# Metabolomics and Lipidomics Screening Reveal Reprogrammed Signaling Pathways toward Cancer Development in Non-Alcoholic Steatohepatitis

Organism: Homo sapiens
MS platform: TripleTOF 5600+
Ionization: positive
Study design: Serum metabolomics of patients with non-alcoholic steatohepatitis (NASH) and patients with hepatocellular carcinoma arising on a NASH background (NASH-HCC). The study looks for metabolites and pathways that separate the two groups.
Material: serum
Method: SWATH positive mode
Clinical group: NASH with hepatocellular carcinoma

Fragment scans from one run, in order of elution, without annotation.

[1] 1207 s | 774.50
133.086:191 184.073:999 307.263:549 308.266:189 309.283:129 750.987:262 751.499:266 752.497:190 753.485:450 754.507:142 755.557:158 756.556:858 757.473:211 757.563:330 758.227:145 758.454:124 758.570:437 759.373:146 759.498:941 759.995:480 760.223:184 760.513:592 760.595:135 761.564:225 764.997:121 765.508:143 766.530:271 767.519:432 768.477:146 768.527:223 769.505:126 769.970:178 770.483:346 772.570:178 772.999:273

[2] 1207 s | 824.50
133.086:99 177.111:47 184.073:309 307.261:293 308.263:72 795.009:89 795.514:48 801.563:51 802.449:101 802.582:57 803.525:371 804.023:290 804.539:269 805.034:73 805.544:107 806.566:999 807.569:639 808.582:153 809.585:74 810.530:58 811.522:69 813.991:87 814.501:105 814.991:46 815.521:49 817.030:165 817.528:111 818.020:58 818.514:117 819.492:68 820.545:125 820.603:63 821.563:105 822.528:64

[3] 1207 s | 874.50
307.262:221 577.513:152 579.528:156 603.526:105 605.538:108 850.600:132 850.781:116 851.780:124 852.515:104 852.802:128 854.545:185 855.493:105 855.555:176 856.562:137 857.512:217 858.018:193 858.513:258 859.011:109 860.499:105 861.051:202 861.550:299 864.623:145 865.472:154 866.523:117 867.533:137 868.500:154 868.983:166 869.558:999 869.690:126 870.064:700 870.552:616 871.058:212 871.537:179

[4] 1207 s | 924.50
307.257:160 543.279:237 546.330:178 627.534:175 629.553:186 690.369:145 796.336:162 900.574:229 901.565:319 902.034:370 902.530:376 903.039:166 903.560:230 904.051:153 904.471:147 904.621:185 905.550:223 906.262:147 906.668:999 907.669:998 908.672:282 909.543:269 910.553:275 911.526:160 912.507:275 913.010:256 913.498:224 913.576:475 914.066:359 914.596:212 918.587:179 919.254:193 919.576:147 922.013:309 922.659:290

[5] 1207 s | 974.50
530.370:248 532.371:324 546.341:362 548.342:362 741.528:243 890.267:250 952.568:316 953.625:246 954.560:319 955.559:505 956.568:521 957.032:318 957.600:999 958.148:348 958.561:492 958.626:362 961.593:375 962.070:260 962.165:362 963.546:318 966.566:378 966.679:262 968.602:232 969.596:408 970.592:276 970.860:261 971.544:350 971.636:248

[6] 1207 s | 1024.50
546.330:462 548.346:934 562.329:550 741.533:496 743.557:404 1000.546:392 1000.626:710 1001.618:999 1002.136:761 1002.575:970 1003.578:552 1006.609:472 1007.548:418 1008.640:575 1009.479:420 1011.037:471 1011.108:523 1011.670:975 1012.089:366 1012.563:632 1014.461:367 1014.719:367 1016.450:397 1016.657:791 1017.530:367 1017.690:369 1018.488:420 1018.705:420 1019.587:423 1021.283:398 1021.702:579 1022.387:895 1022.763:368

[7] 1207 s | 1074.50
532.377:367 543.301:491 548.350:894 549.366:396 1050.724:412 1051.584:478 1051.895:546 1052.599:618 1053.605:755 1056.616:619 1056.719:416 1057.165:412 1057.641:890 1058.032:411 1058.389:411 1059.668:411 1061.209:618 1061.647:999 1062.604:968 1063.599:549 1064.750:484 1065.469:758 1068.398:482 1068.659:554 1069.586:760 1071.662:965 1072.600:831

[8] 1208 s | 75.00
51.022:37 53.001:143 53.038:88 54.001:27 55.053:39 58.029:77 59.049:999 60.050:73 60.078:52 61.034:112 65.039:30 69.045:131 70.063:79 71.072:25 72.044:29 72.081:38 73.062:26

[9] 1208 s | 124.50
55.053:116 58.065:392 59.049:652 59.072:111 61.066:58 65.038:269 69.067:55 70.067:62 72.081:140 73.064:422 77.037:72 79.053:97 91.052:146 92.052:37 93.035:38 93.053:68 95.082:46 100.073:101 100.112:62 106.066:225 107.071:113 108.081:207 109.073:81 110.056:45 112.894:41 114.091:180 115.050:42 116.055:42 117.064:42 118.086:999 119.088:115 120.078:51 121.030:245 121.088:78 122.097:207

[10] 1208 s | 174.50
55.055:54 59.051:100 73.066:119 91.056:57 102.092:70 105.069:74 107.080:84 112.896:63 117.072:83 120.085:67 121.029:57 131.087:72 132.083:59 133.064:116 133.101:101 134.095:59 135.046:136 135.100:129 136.106:78 149.025:426 149.118:83 150.029:89 151.113:87 153.065:85 153.129:63 156.078:57 158.038:74 158.100:71 158.155:999 159.161:126 161.098:65 162.115:131 163.040:121 165.124:61 170.100:116 171.152:57

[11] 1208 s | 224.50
73.065:102 77.039:95 81.067:105 91.054:171 95.085:119 105.070:100 109.099:116 119.085:130 121.030:107 121.102:92 129.066:126 131.083:111 133.103:132 135.116:93 141.000:106 145.102:100 147.116:92 149.024:999 150.028:119 157.101:111 159.065:214 173.087:109 175.153:118 177.057:137 177.128:107 184.104:113 197.117:108 203.141:107 204.096:169 205.159:760 206.162:92 207.166:307 217.110:139 219.173:177 220.184:297 222.116:174

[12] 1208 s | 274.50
57.069:30 121.028:39 149.022:999 150.026:142 205.086:83 256.298:67 270.279:64

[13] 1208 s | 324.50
57.068:179 81.068:234 112.894:241 113.060:165 123.116:193 133.093:171 135.116:298 147.079:424 151.108:179 197.927:552 199.164:178 209.129:200 245.223:267 277.215:410 281.160:194 281.247:999 282.250:316 285.237:192 291.230:312 297.242:174 299.257:405 300.351:214 301.143:335 301.284:231 303.231:319 304.299:491 307.237:167 308.259:177 309.240:350 310.241:178 311.237:166 315.239:223 317.113:573 319.296:220 320.289:215 321.236:503

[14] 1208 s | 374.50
96.949:299 133.097:296 147.075:232 149.023:999 163.076:271 199.923:860 201.922:331 259.194:218 297.270:228 315.263:230 319.263:493 325.250:318 325.893:256 331.264:775 332.266:339 333.280:285 337.269:281 343.262:513 344.265:257 345.282:273 349.271:747 350.282:270 351.256:352 351.932:376 354.259:205 355.077:328 355.258:300 356.073:216 357.274:362 361.275:493 367.205:287 367.297:225 368.316:248 369.318:255 371.237:221 372.247:238

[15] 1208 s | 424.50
149.027:245 163.148:293 171.126:214 185.120:213 223.171:411 279.233:390 281.249:212 313.255:310 331.266:379 347.299:266 355.267:470 357.280:592 369.311:251 373.281:279 375.300:543 385.311:335 387.317:446 389.343:346 391.283:337 393.309:278 401.298:473 403.335:579 404.320:230 405.325:301 409.314:217 410.318:256 411.328:365 413.269:404 413.342:999 414.286:209 414.346:285 415.282:524 419.313:335 421.244:220 421.330:538 422.336:322

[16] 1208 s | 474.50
279.229:140 281.241:172 315.234:129 331.265:127 341.017:275 349.258:140 389.342:127 401.335:177 403.355:145 411.326:319 413.339:399 417.333:127 427.322:226 429.087:182 429.335:636 430.339:232 431.347:509 432.352:210 433.348:131 437.342:131 439.357:124 445.124:216 445.328:362 447.344:999 448.345:432 449.358:478 450.362:160 453.335:192 455.350:124 457.245:163 461.329:156 463.341:353 465.357:754 466.329:550 467.345:362 468.366:167

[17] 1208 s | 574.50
133.086:454 177.112:200 184.073:171 279.233:265 307.260:437 371.225:402 415.250:310 496.418:329 517.353:226 519.402:234 521.415:169 550.386:593 550.628:809 551.383:590 551.626:463 552.389:431 553.331:172 553.405:179 555.351:300 556.439:999 557.448:343 559.387:300 559.469:547 560.475:205 561.403:646 561.485:337 562.328:434 562.406:225 563.339:271 563.413:166 565.354:189 567.357:406 569.430:287 571.338:403 572.339:298

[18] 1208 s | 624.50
89.058:147 133.084:266 177.111:174 184.070:150 221.082:132 281.051:148 307.259:476 355.067:373 356.069:131 357.070:147 415.252:201 540.437:386 600.467:517 601.466:419 602.464:144 603.416:131 605.419:150 607.250:129 607.365:181 609.444:293 610.178:717 611.185:336 612.175:254 613.184:170 613.423:138 614.177:155 615.421:495 616.172:312 617.441:305 618.444:177 619.397:151 619.480:173 620.437:150 621.275:133 621.395:999 622.398:259

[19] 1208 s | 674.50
133.086:163 177.112:93 184.073:999 307.263:188 429.089:109 616.181:138 651.376:118 653.436:435 654.443:172 655.371:173 655.448:90 656.495:194 657.420:147 658.494:137 659.422:118 660.392:113 661.373:90 661.431:142 662.404:155 663.307:92 663.435:269 664.460:197 665.417:730 666.437:336 667.383:95 667.442:117 671.455:174 671.951:100 672.472:139

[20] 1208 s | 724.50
133.085:36 177.114:32 184.072:568 185.075:32 307.259:120 309.273:45 682.454:66 683.457:42 700.463:50 702.539:40 703.573:999 704.571:490 705.573:131 706.563:70 706.953:55 707.457:58 707.524:33 709.449:86 710.446:33 711.388:42 711.474:44 712.455:37 713.494:201 714.497:102 715.482:77 715.966:85 716.473:95 717.520:39 718.539:34 720.466:40 721.442:37 722.508:51

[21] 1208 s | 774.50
133.085:211 184.074:986 307.264:654 308.270:168 309.279:157 750.991:257 751.491:368 751.988:149 752.478:310 753.489:475 754.489:149 754.540:199 756.547:950 757.371:174 757.563:316 758.232:208 758.557:366 759.229:183 759.399:214 759.502:999 760.002:546 760.209:192 760.529:650 761.011:137 761.588:167 763.510:158 764.502:233 767.509:485 768.558:276 769.961:273 770.476:226 771.509:134 772.549:297

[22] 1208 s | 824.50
133.084:71 184.072:274 307.261:282 308.268:69 795.009:97 795.516:82 802.447:113 802.943:58 803.459:91 803.527:371 804.023:346 804.546:270 805.041:66 805.470:63 805.540:58 805.590:69 806.567:999 807.569:635 808.569:216 810.526:72 811.514:90 813.531:65 813.991:82 814.486:85 815.003:65 815.454:65 815.669:58 816.588:66 817.023:68 817.535:123 818.016:62 818.528:105 819.530:69 820.556:195 821.606:70

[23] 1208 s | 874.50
133.085:147 307.268:400 308.275:124 375.200:120 577.533:113 579.536:141 599.508:135 742.539:124 819.445:111 849.502:141 850.529:137 852.534:124 854.572:209 855.532:276 856.558:214 857.583:138 858.031:296 858.514:349 859.025:220 859.509:196 860.527:115 861.068:167 861.498:124 862.056:153 863.542:114 867.508:134 868.504:350 868.981:231 869.562:999 870.060:909 870.564:472 871.073:212 871.576:116

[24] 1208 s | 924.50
307.270:89 429.092:85 466.322:98 521.339:86 548.349:137 627.537:183 678.395:102 882.240:91 884.230:112 901.593:109 902.058:144 902.541:272 903.047:175 903.428:83 903.552:223 904.051:88 904.508:131 904.577:145 905.558:167 906.670:999 907.273:88 907.675:532 907.862:88 908.692:171 909.580:92 910.588:114 912.498:225 913.011:119 913.593:674 914.083:239 914.600:168 915.562:123 920.460:106 920.637:102 921.509:106 922.020:221

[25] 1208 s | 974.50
487.341:469 530.358:436 532.371:370 546.330:476 548.342:446 616.180:471 900.177:480 952.136:403 956.537:701 956.708:404 957.037:453 957.554:999 958.031:565 958.130:678 958.633:612 959.140:408 959.448:585 959.619:450 961.420:430 963.461:726 966.466:589 968.605:662 968.665:683 970.681:548 970.975:615 971.584:547 972.156:410 972.522:456

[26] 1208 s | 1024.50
543.279:331 546.334:490 548.348:999 549.350:381 550.319:334 562.339:418 741.535:367 1000.536:364 1000.621:964 1001.555:450 1001.624:685 1002.615:322 1002.689:537 1003.128:340 1003.600:771 1003.660:468 1004.152:340 1004.931:426 1006.400:322 1007.596:384 1008.565:342 1010.749:666 1011.652:344 1012.610:428 1012.844:385 1013.694:599 1014.724:342 1015.473:517 1015.720:342 1016.565:429 1017.663:926 1019.019:324 1021.911:344 1022.535:324 1022.737:430

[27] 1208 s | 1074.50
548.353:636 562.321:362 698.502:357 714.493:270 742.524:414 1027.001:432 1051.646:548 1051.841:273 1052.678:661 1053.340:274 1053.611:602 1054.742:415 1055.616:384 1055.735:439 1055.945:548 1056.700:304 1058.582:359 1059.499:445 1059.633:439 1060.592:496 1060.697:441 1062.554:495 1063.625:275 1064.225:360 1064.608:416 1064.853:360 1065.004:275 1066.642:999 1067.577:386 1067.663:910 1068.599:360 1068.663:691 1069.641:331 1070.603:331 1071.827:276

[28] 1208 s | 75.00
50.013:25 51.023:20 52.029:31 53.001:104 53.037:60 54.034:26 56.049:40 58.047:34 59.049:999 60.048:81 60.080:44 61.027:92 65.037:20 68.046:27 69.046:235 70.064:72 72.043:24 72.079:55

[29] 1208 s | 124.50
55.053:96 58.064:777 59.049:849 59.070:200 60.050:146 61.029:117 61.066:89 63.018:62 65.037:436 67.053:161 68.982:68 72.082:260 73.065:404 77.037:173 79.054:83 80.026:65 80.049:102 81.070:93 89.061:78 91.053:148 92.049:70 93.058:200 95.083:126 100.076:93 106.065:96 107.071:171 108.080:167 109.011:92 114.091:171 115.054:99 116.079:77 117.076:67 118.084:999 121.028:360 121.086:68 122.096:211

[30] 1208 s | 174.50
57.070:93 65.040:68 73.065:133 79.056:77 81.069:69 91.055:95 93.065:128 102.093:142 107.047:90 109.103:69 117.071:94 121.029:90 132.081:103 133.065:76 135.046:202 135.109:131 136.080:83 148.085:139 149.025:563 149.120:69 151.031:75 155.098:86 157.082:77 158.099:105 158.155:999 159.096:69 159.158:126 161.100:129 163.042:137 163.126:114 165.069:91 167.090:82 170.105:173 171.096:83 171.154:107 172.172:77

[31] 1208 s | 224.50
57.071:100 77.038:119 79.053:126 87.044:128 91.055:109 93.070:92 95.085:95 107.085:112 114.893:102 117.070:85 121.026:125 129.066:148 133.102:107 135.117:86 141.001:99 145.101:103 147.082:93 149.024:999 150.026:96 155.076:95 159.065:216 163.074:85 163.146:91 165.087:85 177.054:139 177.127:136 203.146:155 205.159:808 206.162:124 207.169:144 211.169:113 217.106:182 219.174:144 220.091:96 220.179:387 222.113:159

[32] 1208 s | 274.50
57.069:44 121.028:35 149.022:999 150.025:139 163.040:20 205.085:76 256.297:56 270.278:118 271.283:28

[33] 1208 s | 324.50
69.070:163 95.087:186 112.896:177 114.894:135 121.102:180 131.083:138 133.103:179 135.119:150 147.082:362 197.927:275 245.232:153 263.240:181 277.213:229 281.246:999 282.253:310 285.238:290 289.210:136 291.232:156 299.256:367 300.258:214 300.357:198 301.138:278 301.284:189 303.267:169 304.296:440 305.302:240 306.247:135 309.242:364 314.260:142 314.348:223 317.119:563 319.294:297 320.297:143 321.125:170 321.237:585 322.245:185

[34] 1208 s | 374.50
129.057:221 133.102:168 135.119:239 147.081:192 149.024:999 163.076:259 199.926:415 295.866:192 301.263:204 319.264:276 331.268:524 333.277:254 336.322:205 339.263:222 341.097:179 343.268:371 345.275:236 349.277:407 350.290:181 351.292:216 351.933:205 352.309:215 355.071:165 355.260:314 356.296:171 360.362:178 361.281:414 362.273:236 363.280:190 365.201:243 365.274:214 366.261:185 366.304:185 367.290:377 368.311:250 370.293:197

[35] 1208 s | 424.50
185.124:314 221.147:312 223.170:606 279.235:356 297.241:372 315.247:285 329.278:291 331.263:434 345.283:312 347.298:359 355.266:522 357.284:519 373.273:386 375.294:561 385.307:412 387.322:386 389.340:373 391.310:582 393.311:575 397.305:314 401.299:308 403.332:338 405.242:400 406.266:445 406.342:289 409.308:325 411.320:666 413.274:391 413.339:999 414.344:420 415.318:341 417.252:378 419.316:548 421.256:316 421.335:431 422.340:295

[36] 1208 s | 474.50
277.214:140 281.242:252 291.231:161 315.229:151 341.016:212 389.338:214 401.343:202 403.342:178 405.348:170 411.324:437 412.331:178 413.335:368 419.333:147 421.332:178 427.317:291 429.335:680 430.336:276 431.348:531 432.355:254 433.338:159 441.317:150 445.118:207 445.329:469 446.334:161 447.345:999 448.346:454 449.358:549 450.357:215 451.350:192 457.236:160 461.323:202 463.339:415 465.354:954 466.337:674 467.335:539 468.360:152

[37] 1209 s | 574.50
133.084:395 177.111:244 184.072:203 279.228:197 307.260:451 371.228:398 415.252:262 473.319:162 479.393:221 496.421:337 517.351:307 519.405:162 550.383:582 550.623:861 551.385:553 551.629:468 552.398:290 555.359:210 556.441:999 557.448:500 559.389:185 559.468:433 560.471:168 561.334:183 561.401:380 561.484:242 562.319:426 562.399:288 563.335:198 564.351:198 565.354:190 567.335:248 569.321:274 569.438:183 571.331:473 572.355:237

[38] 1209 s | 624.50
89.060:145 133.086:292 184.074:151 221.087:187 307.265:467 355.075:642 356.073:169 415.259:274 459.283:175 523.424:152 540.452:388 541.459:169 561.382:214 600.467:585 601.475:392 603.404:242 605.410:272 606.406:146 607.377:214 609.297:158 609.458:200 610.185:999 610.426:163 611.187:692 611.358:187 612.190:380 613.182:232 615.072:174 615.439:464 616.187:367 616.450:258 617.181:156 617.451:378 619.470:304 621.405:986 622.407:378

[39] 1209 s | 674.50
133.087:87 184.075:999 185.081:93 307.267:195 355.069:78 429.090:142 584.473:208 585.282:76 605.407:87 616.169:126 650.450:124 651.436:97 653.321:81 653.437:421 654.443:176 655.434:95 656.484:206 657.359:86 658.507:100 659.418:123 660.406:93 661.409:193 663.441:225 664.431:151 665.431:525 666.428:245 667.429:114 670.471:108 671.445:140 672.492:188

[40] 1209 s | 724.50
133.086:54 177.113:39 184.075:662 185.077:37 307.264:105 309.282:42 654.414:36 682.459:71 701.369:43 702.528:33 703.577:999 704.582:519 705.576:129 706.564:54 708.500:44 709.453:109 710.459:48 711.470:57 712.462:46 713.410:37 713.506:148 714.512:118 715.490:125 715.983:76 716.495:133 717.405:38 717.545:48 719.511:43 721.494:37 722.531:45
